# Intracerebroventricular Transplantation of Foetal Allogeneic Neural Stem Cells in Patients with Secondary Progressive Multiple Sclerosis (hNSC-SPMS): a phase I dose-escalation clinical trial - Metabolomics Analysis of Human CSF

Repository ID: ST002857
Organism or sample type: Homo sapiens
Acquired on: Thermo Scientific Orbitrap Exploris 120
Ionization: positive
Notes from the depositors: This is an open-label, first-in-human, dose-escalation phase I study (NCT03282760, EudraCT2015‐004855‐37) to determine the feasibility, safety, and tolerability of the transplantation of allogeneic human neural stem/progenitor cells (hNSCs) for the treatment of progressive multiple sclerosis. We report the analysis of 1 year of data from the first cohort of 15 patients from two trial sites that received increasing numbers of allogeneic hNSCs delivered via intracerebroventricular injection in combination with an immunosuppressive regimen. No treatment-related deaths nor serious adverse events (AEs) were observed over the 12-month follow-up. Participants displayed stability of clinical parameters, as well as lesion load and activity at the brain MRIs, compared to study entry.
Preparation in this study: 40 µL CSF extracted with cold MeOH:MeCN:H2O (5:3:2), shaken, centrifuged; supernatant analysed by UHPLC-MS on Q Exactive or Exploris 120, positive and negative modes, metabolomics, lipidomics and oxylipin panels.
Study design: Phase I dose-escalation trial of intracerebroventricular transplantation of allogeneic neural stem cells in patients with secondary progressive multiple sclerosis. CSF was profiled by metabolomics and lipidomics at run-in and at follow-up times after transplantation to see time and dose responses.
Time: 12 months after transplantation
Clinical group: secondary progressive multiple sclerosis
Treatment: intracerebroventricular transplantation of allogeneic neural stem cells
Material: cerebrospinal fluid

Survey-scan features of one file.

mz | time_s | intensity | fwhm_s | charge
350.223 | 119 | 2.5e5 | 1 | -
139.075 | 119 | 2.5e5 | 1 | -
129.127 | 119 | 1.1e5 | 2 | -
269.139 | 119 | 9.5e4 | 5 | -
105.954 | 119 | 7.9e4 | 12 | -
668.177 | 119 | 6.3e4 | 21 | -
494.812 | 119 | 5.7e4 | 6 | -
335.147 | 119 | 5.5e4 | 10 | -
154.123 | 120 | 3.9e5 | 1 | -
255.120 | 120 | 3.3e5 | 1 | -
198.185 | 120 | 2.1e5 | 2 | -
99.014 | 120 | 2.0e5 | 2 | -
130.522 | 120 | 1.3e5 | 14 | -
142.123 | 120 | 1.3e5 | 2 | -
181.159 | 120 | 1.0e5 | 1 | -
305.136 | 120 | 8.1e4 | 5 | -
163.148 | 120 | 6.7e4 | 2 | -
112.520 | 120 | 6.0e4 | 2 | -
280.188 | 120 | 4.4e5 | 1 | -
238.120 | 120 | 4.2e5 | 1 | -
183.138 | 120 | 3.9e5 | 1 | -
258.206 | 120 | 2.6e5 | 1 | -
119.014 | 120 | 1.9e5 | 12 | -
165.127 | 120 | 1.8e5 | 2 | -
201.149 | 120 | 1.7e5 | 2 | -
336.326 | 120 | 1.5e5 | 8 | -
99.081 | 120 | 1.2e5 | 2 | -
240.157 | 120 | 9.9e4 | 3 | -
325.162 | 120 | 7.0e4 | 2 | -
363.178 | 120 | 5.6e4 | 9 | -
367.173 | 120 | 5.2e4 | 8 | -
405.285 | 120 | 8.3e5 | 2 | 1
161.096 | 120 | 4.6e5 | 1 | -
389.251 | 120 | 2.8e5 | 2 | -
288.253 | 120 | 2.0e5 | 1 | -
295.151 | 120 | 1.6e5 | 2 | -
521.136 | 120 | 1.4e5 | 15 | 1
272.258 | 120 | 1.3e5 | 1 | -
323.146 | 120 | 9.7e4 | 5 | -
179.107 | 120 | 8.3e4 | 2 | -
209.117 | 120 | 7.6e4 | 5 | -
349.162 | 120 | 6.5e4 | 10 | -
257.175 | 120 | 5.0e4 | 2 | -
241.180 | 120 | 5.0e4 | 5 | -
151.123 | 120 | 5.2e5 | 1 | -
109.023 | 120 | 4.0e5 | 15 | -
426.218 | 120 | 3.3e5 | 22 | -
369.264 | 120 | 1.4e5 | 1 | -
321.167 | 120 | 9.6e4 | 4 | -
155.994 | 120 | 6.3e4 | 6 | -
365.157 | 120 | 5.7e4 | 6 | -
379.173 | 120 | 5.1e4 | 8 | -
87.081 | 120 | 5.1e4 | 1 | -
361.080 | 121 | 5.2e5 | 1 | -
288.290 | 121 | 2.3e5 | 2 | -
422.311 | 121 | 2.2e5 | 2 | -
114.066 | 121 | 1.2e5 | 21 | -
152.016 | 121 | 7.9e4 | 1 | -
334.235 | 121 | 5.6e4 | 2 | -
116.524 | 121 | 5.1e4 | 4 | -
171.149 | 121 | 8.3e5 | 1 | -
285.095 | 121 | 6.4e5 | 1 | -
212.165 | 121 | 5.3e5 | 1 | -
145.986 | 121 | 2.7e5 | 16 | -
319.188 | 121 | 9.6e4 | 1 | -
556.173 | 121 | 9.0e4 | 17 | -
167.070 | 121 | 7.8e4 | 1 | -
319.152 | 121 | 5.1e4 | 7 | -
221.115 | 121 | 4.6e5 | 2 | 1
444.369 | 121 | 1.7e5 | 2 | -
297.167 | 121 | 1.5e5 | 2 | -
277.141 | 121 | 1.3e5 | 6 | -
199.133 | 121 | 8.8e4 | 1 | -
287.183 | 121 | 8.4e4 | 1 | -
278.173 | 121 | 8.2e4 | 1 | -
346.199 | 121 | 7.8e4 | 1 | -
261.110 | 121 | 7.7e4 | 4 | -
243.156 | 121 | 6.7e4 | 1 | -
255.159 | 121 | 6.6e4 | 5 | -
356.069 | 121 | 5.6e4 | 3 | -
311.220 | 121 | 5.5e4 | 11 | -
112.520 | 121 | 5.4e4 | 7 | -
275.125 | 121 | 5.1e4 | 4 | -
293.196 | 121 | 5.8e5 | 1 | -
145.076 | 121 | 4.0e5 | 1 | -
554.176 | 121 | 2.9e5 | 17 | -
629.196 | 121 | 2.1e5 | 14 | -
286.274 | 121 | 1.4e5 | 2 | -
702.214 | 121 | 1.1e5 | 8 | -
137.107 | 121 | 1.1e5 | 2 | -
246.146 | 121 | 1.0e5 | 2 | -
365.194 | 121 | 8.0e4 | 15 | -
351.178 | 121 | 6.3e4 | 12 | -
311.146 | 121 | 5.8e4 | 3 | -
335.183 | 121 | 5.8e4 | 10 | -
161.081 | 122 | 3.5e5 | 1 | -
263.125 | 122 | 3.5e5 | 4 | 1
241.143 | 122 | 1.3e5 | 2 | -
503.108 | 122 | 7.0e4 | 12 | -
364.210 | 122 | 6.2e4 | 6 | -
806.262 | 122 | 6.1e4 | 7 | -
224.165 | 122 | 6.0e4 | 1 | -
199.130 | 122 | 3.7e5 | 1 | -
230.248 | 122 | 3.1e5 | 1 | -
186.131 | 122 | 3.0e5 | 7 | -
355.132 | 122 | 1.2e5 | 1 | -
561.128 | 122 | 1.1e5 | 16 | -
801.158 | 122 | 7.2e4 | 11 | -
163.075 | 122 | 5.8e4 | 1 | -
306.204 | 122 | 1.4e5 | 1 | -
181.086 | 122 | 1.3e5 | 2 | -
291.157 | 122 | 1.1e5 | 7 | -
707.170 | 122 | 1.1e5 | 12 | -
271.151 | 122 | 1.0e5 | 2 | -
453.188 | 122 | 9.7e4 | 2 | -
258.170 | 122 | 7.1e4 | 2 | -
596.223 | 122 | 6.0e4 | 5 | -
279.039 | 123 | 5.3e5 | 1 | -
442.353 | 123 | 2.3e5 | 2 | 1
227.201 | 123 | 2.3e5 | 2 | -
130.533 | 123 | 2.1e5 | 12 | -
253.075 | 123 | 1.3e5 | 1 | -
191.128 | 123 | 1.2e5 | 1 | -
90.008 | 123 | 1.2e5 | 5 | -
237.146 | 123 | 1.1e5 | 2 | -
267.193 | 123 | 9.1e4 | 2 | -
205.017 | 123 | 8.2e4 | 10 | -
745.191 | 123 | 7.7e4 | 9 | -
324.215 | 123 | 6.6e4 | 2 | -
408.066 | 123 | 5.2e4 | 3 | -
339.142 | 123 | 5.2e4 | 1 | -
270.206 | 123 | 5.2e4 | 4 | -
252.193 | 123 | 4.7e5 | 1 | -
415.052 | 123 | 4.6e5 | 2 | 1
797.162 | 123 | 4.5e5 | 9 | 1
520.139 | 123 | 2.0e5 | 19 | -
101.060 | 123 | 1.5e5 | 2 | -
166.086 | 123 | 8.1e4 | 1 | -
321.204 | 123 | 6.0e4 | 5 | -
275.258 | 123 | 5.1e4 | 2 | -
343.296 | 123 | 4.2e5 | 1 | -
357.049 | 123 | 2.3e5 | 2 | 1
197.154 | 123 | 1.8e5 | 2 | -
179.143 | 123 | 1.8e5 | 2 | -
258.206 | 123 | 1.7e5 | 1 | -
233.115 | 123 | 1.7e5 | 2 | -
296.258 | 123 | 1.6e5 | 2 | -
265.141 | 123 | 1.6e5 | 2 | -
336.251 | 123 | 1.6e5 | 2 | -
215.164 | 123 | 1.5e5 | 2 | -
389.112 | 123 | 1.4e5 | 14 | -
595.223 | 123 | 1.2e5 | 6 | -
805.265 | 123 | 8.3e4 | 6 | -
338.267 | 123 | 7.9e4 | 1 | -
538.145 | 123 | 6.1e5 | 6 | 1
209.154 | 123 | 5.4e5 | 1 | -
284.961 | 123 | 4.9e5 | 1 | -
313.162 | 123 | 4.4e5 | 1 | -
286.958 | 123 | 3.8e5 | 1 | -
311.183 | 123 | 1.7e5 | 2 | -
522.118 | 123 | 1.6e5 | 6 | -
447.293 | 123 | 1.5e5 | 2 | -
169.122 | 123 | 1.5e5 | 3 | -
240.196 | 123 | 1.0e5 | 2 | -
161.132 | 123 | 9.2e4 | 2 | -
243.159 | 123 | 8.0e4 | 1 | -
191.104 | 123 | 7.8e4 | 2 | -
271.190 | 123 | 7.6e4 | 2 | -
746.606 | 123 | 6.6e4 | 9 | -
141.127 | 123 | 6.6e4 | 3 | -
541.142 | 123 | 6.3e4 | 5 | -
253.180 | 123 | 5.3e4 | 10 | -
165.127 | 123 | 5.1e4 | 1 | -
377.194 | 123 | 5.0e4 | 5 | -
375.212 | 124 | 4.7e5 | 2 | 1
99.014 | 124 | 1.8e5 | 4 | -
255.157 | 124 | 1.7e5 | 1 | -
151.112 | 124 | 1.6e5 | 3 | -
251.161 | 124 | 1.3e5 | 3 | -
800.160 | 124 | 1.3e5 | 8 | -
156.138 | 124 | 8.3e4 | 2 | -
799.669 | 124 | 7.3e4 | 11 | -
133.101 | 124 | 6.8e4 | 1 | -
109.101 | 124 | 6.5e4 | 2 | -
434.305 | 124 | 5.7e4 | 11 | -
269.175 | 124 | 5.2e4 | 8 | -
248.162 | 124 | 5.5e5 | 1 | -
743.194 | 124 | 3.6e5 | 8 | 1
302.305 | 124 | 3.5e5 | 1 | -
213.600 | 124 | 2.5e5 | 2 | 2
125.096 | 124 | 2.1e5 | 1 | -
228.269 | 124 | 1.3e5 | 2 | -
511.187 | 124 | 1.1e5 | 1 | -
703.575 | 124 | 1.1e5 | 12 | -
407.066 | 124 | 9.8e4 | 4 | -
433.170 | 124 | 7.1e4 | 1 | -
269.138 | 124 | 6.5e4 | 5 | -
387.274 | 124 | 4.0e5 | 2 | 1
226.180 | 124 | 3.0e5 | 1 | -
443.199 | 124 | 1.6e5 | 2 | -
318.300 | 124 | 1.3e5 | 1 | -
277.216 | 124 | 1.3e5 | 2 | -
185.117 | 124 | 1.3e5 | 1 | -
411.189 | 124 | 1.0e5 | 1 | -
523.115 | 124 | 9.7e4 | 6 | 1
385.167 | 124 | 8.5e4 | 1 | -
426.194 | 124 | 6.6e4 | 1 | -
647.162 | 124 | 5.7e4 | 1 | -
235.130 | 124 | 7.7e5 | 1 | 1
361.036 | 124 | 4.7e5 | 1 | -
496.340 | 124 | 4.5e5 | 2 | 1
206.513 | 124 | 4.0e5 | 1 | -
258.279 | 124 | 2.4e5 | 1 | -
195.138 | 124 | 2.2e5 | 2 | -
341.051 | 124 | 1.4e5 | 1 | -
256.300 | 124 | 1.4e5 | 1 | -
322.078 | 124 | 1.4e5 | 2 | -
370.992 | 124 | 1.2e5 | 1 | -
327.141 | 124 | 1.2e5 | 1 | -
518.322 | 124 | 1.1e5 | 2 | -
329.316 | 124 | 1.1e5 | 1 | -
230.175 | 124 | 1.1e5 | 1 | -
451.231 | 124 | 1.1e5 | 1 | -
281.051 | 124 | 1.0e5 | 2 | -
115.077 | 124 | 9.2e4 | 2 | -
785.653 | 124 | 9.1e4 | 12 | 1
316.285 | 124 | 8.1e4 | 2 | -
397.325 | 124 | 8.1e4 | 10 | -
412.018 | 124 | 7.8e4 | 2 | -
349.199 | 124 | 7.8e4 | 8 | -
397.333 | 124 | 7.4e4 | 5 | -
177.127 | 124 | 5.0e4 | 3 | -
741.196 | 125 | 6.7e5 | 10 | 1
291.088 | 125 | 4.2e5 | 1 | -
201.077 | 125 | 4.2e5 | 1 | -
189.040 | 125 | 2.9e5 | 1 | -
155.016 | 125 | 1.9e5 | 1 | -
340.053 | 125 | 1.7e5 | 1 | -
202.070 | 125 | 1.6e5 | 1 | -
407.042 | 125 | 1.6e5 | 1 | -
177.532 | 125 | 1.6e5 | 1 | -
350.230 | 125 | 1.2e5 | 3 | -
546.356 | 125 | 9.8e4 | 2 | -
406.338 | 125 | 8.3e4 | 6 | 2
285.131 | 125 | 7.5e4 | 1 | -
351.214 | 125 | 6.2e4 | 11 | -
420.272 | 125 | 5.8e4 | 3 | -
203.085 | 125 | 5.4e4 | 1 | -
301.058 | 125 | 5.0e4 | 1 | -
225.044 | 125 | 5.6e5 | 2 | -
373.220 | 125 | 3.9e5 | 1 | 1
407.346 | 125 | 2.0e5 | 6 | 2
199.169 | 125 | 1.5e5 | 1 | -
307.188 | 125 | 8.1e4 | 9 | -
366.225 | 125 | 6.2e4 | 6 | -
292.188 | 125 | 6.1e4 | 2 | -
521.118 | 125 | 3.5e5 | 6 | -
413.266 | 125 | 3.2e5 | 6 | 1
161.081 | 125 | 2.4e5 | 2 | -
245.109 | 125 | 1.3e5 | 1 | -
267.091 | 125 | 1.0e5 | 1 | -
149.023 | 125 | 6.7e4 | 5 | -
214.253 | 125 | 5.3e4 | 1 | -
337.235 | 125 | 5.2e4 | 8 | -
633.151 | 126 | 4.3e5 | 18 | 1
540.141 | 126 | 1.6e5 | 6 | -
301.199 | 126 | 1.2e5 | 2 | -
804.265 | 126 | 1.2e5 | 6 | -
536.166 | 126 | 1.1e5 | 5 | -
247.130 | 126 | 7.1e4 | 5 | -
385.183 | 126 | 6.5e4 | 1 | -
543.100 | 126 | 3.8e5 | 5 | 1
282.206 | 126 | 1.5e5 | 1 | -
399.235 | 126 | 6.4e4 | 1 | -
155.143 | 126 | 6.3e4 | 7 | -
239.128 | 126 | 7.9e5 | 1 | 1
136.022 | 126 | 7.4e5 | 1 | -
270.316 | 126 | 2.5e5 | 2 | -
398.341 | 126 | 1.9e5 | 7 | 2
210.185 | 126 | 1.4e5 | 1 | -
265.177 | 126 | 1.3e5 | 2 | -
384.325 | 126 | 7.4e4 | 6 | -
787.183 | 126 | 7.2e4 | 9 | -
113.071 | 126 | 6.4e5 | 1 | -
924.271 | 126 | 5.6e5 | 5 | 1
83.060 | 126 | 5.1e5 | 2 | -
124.087 | 126 | 4.9e5 | 1 | -
435.235 | 126 | 2.8e5 | 1 | -
308.222 | 126 | 2.4e5 | 2 | -
272.222 | 126 | 2.2e5 | 1 | -
80.050 | 126 | 1.8e5 | 5 | -
294.204 | 126 | 1.6e5 | 1 | -
667.177 | 126 | 9.9e4 | 23 | -
343.286 | 126 | 9.2e4 | 8 | -
505.335 | 126 | 9.1e4 | 1 | -
273.254 | 126 | 7.8e4 | 1 | -
929.267 | 126 | 5.2e4 | 2 | -
268.188 | 127 | 1.6e5 | 1 | -
266.152 | 127 | 1.4e5 | 1 | -
155.107 | 127 | 1.2e5 | 3 | -
152.071 | 127 | 1.2e5 | 1 | -
312.253 | 127 | 1.0e5 | 7 | -
193.159 | 127 | 8.0e5 | 1 | 1
175.148 | 127 | 6.1e5 | 1 | -
519.139 | 127 | 5.2e5 | 21 | -
229.180 | 127 | 1.9e5 | 2 | -
167.107 | 127 | 1.6e5 | 1 | -
635.148 | 127 | 1.5e5 | 18 | -
608.877 | 127 | 1.2e5 | 6 | -
133.101 | 127 | 1.0e5 | 1 | -
109.101 | 127 | 7.9e4 | 2 | -
285.167 | 127 | 8.3e5 | 1 | -
391.284 | 127 | 5.9e5 | 5 | 1
191.164 | 127 | 4.5e5 | 1 | -
348.215 | 127 | 2.9e5 | 3 | 1
257.172 | 127 | 1.9e5 | 1 | -
181.988 | 127 | 1.8e5 | 2 | -
308.136 | 127 | 1.7e5 | 1 | -
810.600 | 127 | 1.5e5 | 2 | 1
328.121 | 127 | 1.5e5 | 1 | -
139.112 | 127 | 1.3e5 | 3 | -
157.122 | 127 | 1.3e5 | 3 | -
540.890 | 127 | 1.2e5 | 7 | -
183.986 | 127 | 1.2e5 | 1 | -
115.112 | 127 | 1.2e5 | 1 | -
786.602 | 127 | 8.3e4 | 7 | 1
833.651 | 127 | 7.5e4 | 2 | -
595.156 | 127 | 6.3e4 | 19 | -
207.032 | 127 | 8.2e5 | 1 | -
241.141 | 127 | 7.0e5 | 1 | -
304.894 | 127 | 6.5e5 | 1 | -
498.901 | 127 | 5.9e5 | 1 | -
225.043 | 127 | 5.7e5 | 1 | -
270.978 | 127 | 5.6e5 | 1 | -
140.068 | 127 | 4.6e5 | 1 | -
218.920 | 127 | 4.3e5 | 1 | -
264.193 | 127 | 3.5e5 | 1 | -
352.898 | 127 | 2.8e5 | 2 | -
372.882 | 127 | 2.6e5 | 1 | -
566.889 | 127 | 2.6e5 | 2 | -
82.945 | 127 | 2.6e5 | 1 | -
420.885 | 127 | 2.5e5 | 4 | -
180.990 | 127 | 2.3e5 | 1 | -
488.873 | 127 | 1.8e5 | 5 | -
440.869 | 127 | 1.7e5 | 2 | -
284.910 | 127 | 1.6e5 | 1 | -
782.568 | 127 | 1.5e5 | 2 | 1
208.032 | 127 | 1.5e5 | 1 | -
255.159 | 127 | 1.5e5 | 1 | -
465.127 | 127 | 1.4e5 | 1 | -
186.981 | 127 | 1.4e5 | 1 | -
266.087 | 127 | 1.3e5 | 1 | -
377.023 | 127 | 1.3e5 | 1 | -
634.877 | 127 | 1.2e5 | 1 | -
702.864 | 127 | 1.2e5 | 3 | -
138.995 | 127 | 1.2e5 | 1 | -
803.171 | 127 | 1.2e5 | 2 | 1
281.106 | 127 | 1.0e5 | 1 | -
406.953 | 127 | 9.8e4 | 2 | -
422.882 | 127 | 9.4e4 | 2 | -
474.940 | 127 | 9.3e4 | 2 | -
139.988 | 127 | 8.9e4 | 3 | -
384.963 | 127 | 8.6e4 | 1 | -
508.857 | 127 | 7.9e4 | 2 | -
209.946 | 127 | 7.5e4 | 2 | -
429.089 | 127 | 7.4e4 | 13 | -
209.029 | 127 | 7.0e4 | 1 | -
787.669 | 127 | 6.9e4 | 9 | -
140.962 | 127 | 6.5e4 | 1 | -
704.579 | 127 | 5.5e4 | 8 | -
807.636 | 127 | 5.0e4 | 2 | -
306.895 | 127 | 5.0e4 | 2 | -
263.056 | 128 | 8.4e5 | 1 | -
813.685 | 128 | 3.3e5 | 13 | 1
511.230 | 128 | 2.5e5 | 1 | -
325.199 | 128 | 2.2e5 | 1 | -
265.090 | 128 | 1.9e5 | 1 | -
249.058 | 128 | 1.9e5 | 1 | -
242.211 | 128 | 1.8e5 | 1 | -
336.251 | 128 | 1.7e5 | 4 | -
313.199 | 128 | 1.7e5 | 1 | -
835.667 | 128 | 1.7e5 | 1 | 1
811.670 | 128 | 1.4e5 | 12 | 1
472.902 | 128 | 1.2e5 | 6 | -
354.895 | 128 | 9.6e4 | 2 | -
139.963 | 128 | 9.2e4 | 1 | -
411.272 | 128 | 8.3e4 | 2 | -
556.860 | 128 | 6.7e4 | 11 | -
770.851 | 128 | 5.2e4 | 5 | -
158.154 | 128 | 8.9e5 | 1 | -
259.094 | 128 | 7.2e5 | 2 | 1
788.617 | 128 | 2.0e5 | 11 | 1
760.586 | 128 | 2.0e5 | 13 | 1
296.258 | 128 | 1.4e5 | 3 | -
447.311 | 128 | 1.4e5 | 2 | -
151.123 | 128 | 1.2e5 | 1 | -
298.111 | 128 | 1.1e5 | 2 | -
265.053 | 128 | 7.7e4 | 1 | -
313.237 | 128 | 8.2e5 | 1 | -
375.212 | 128 | 6.5e5 | 1 | 1
